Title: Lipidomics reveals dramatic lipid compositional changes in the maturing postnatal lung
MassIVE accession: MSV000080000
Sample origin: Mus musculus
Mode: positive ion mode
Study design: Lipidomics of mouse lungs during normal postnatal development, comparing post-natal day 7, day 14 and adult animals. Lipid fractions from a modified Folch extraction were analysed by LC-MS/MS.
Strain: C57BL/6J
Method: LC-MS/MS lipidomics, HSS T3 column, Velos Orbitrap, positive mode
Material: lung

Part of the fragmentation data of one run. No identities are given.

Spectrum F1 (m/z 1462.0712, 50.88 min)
706.5271;845
720.5504;122
756.5411;999
757.4561;25
770.6016;131
791.5619;14
889.5792;53
939.6765;56
1108.8763;12
1402.9707;39

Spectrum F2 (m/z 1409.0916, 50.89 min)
685.5303;17
703.5684;680
704.3948;12
706.5153;825
707.4054;16
717.5920;44
720.5500;73
809.6635;20
830.6066;13
886.6687;16
889.5636;999
890.4838;18
1350.0090;20

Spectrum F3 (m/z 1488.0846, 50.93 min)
706.5413;807
707.5333;60
708.5891;20
720.5048;121
721.5410;10
780.6682;33
781.6366;78
782.5509;999
783.2512;31
791.4875;11
796.5785;148
867.6472;12
889.5981;46
906.6205;12
965.5902;54
1429.0156;57

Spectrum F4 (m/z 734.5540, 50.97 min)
184.0468;999
185.0111;261
186.0520;120

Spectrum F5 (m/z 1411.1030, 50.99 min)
677.3689;154
703.6214;296
704.5262;764
705.7019;77
706.6139;192
707.6355;999
708.6281;215
720.8005;241
721.9977;111
732.8633;85
792.9004;66
830.4207;13
872.6741;43
887.6575;39
889.6516;310
890.6664;153
891.6588;462
1315.8394;75

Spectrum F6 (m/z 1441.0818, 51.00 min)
706.6162;390
707.6034;934
708.5839;955
709.5681;393
720.5911;56
721.5874;143
722.6682;145
732.6367;410
733.5942;958
734.5624;999
735.5789;465
747.5925;133
748.5924;128
749.6740;73
891.6149;64
917.6401;83
918.5979;52
1382.0403;132

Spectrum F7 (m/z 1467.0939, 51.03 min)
732.5734;383
733.5674;999
734.5485;964
735.5199;445
736.2613;26
746.6010;56
747.5616;150
748.6170;149
749.6349;74
819.6790;13
858.7360;10
915.5364;13
916.6982;53
917.5626;57
918.5762;39
1406.9987;13
1407.9653;87

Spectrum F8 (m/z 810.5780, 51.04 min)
98.9837;16
104.1064;17
124.9991;83
127.0034;15
184.0720;999
185.0756;264
186.0762;201
187.0799;34

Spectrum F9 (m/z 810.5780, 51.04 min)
183.9889;999
184.9929;326
185.9945;232
186.9772;54
498.4206;13
625.5858;13
669.6624;55
723.5692;11
751.5457;19
792.5712;72

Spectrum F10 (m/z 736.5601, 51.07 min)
124.9992;28
127.0035;11
184.0722;999
185.0757;395
186.0764;414
187.0800;99
188.0807;17

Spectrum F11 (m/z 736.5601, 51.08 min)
184.0061;999
184.9974;479
185.9958;551
186.9972;114
188.0633;18
478.5818;12
500.5094;11
553.5686;14
595.6188;12
608.9491;10
676.6948;13
677.5537;88
718.5421;24

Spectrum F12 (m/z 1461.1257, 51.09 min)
695.4612;14
696.6066;13
711.7348;26
728.5985;56
729.5978;719
730.3818;19
731.6796;20
732.5612;908
733.4794;26
743.6718;52
746.6655;94
754.6427;33
755.6266;37
835.7937;12
912.7491;26
915.6246;999
916.4218;37
1402.0939;21
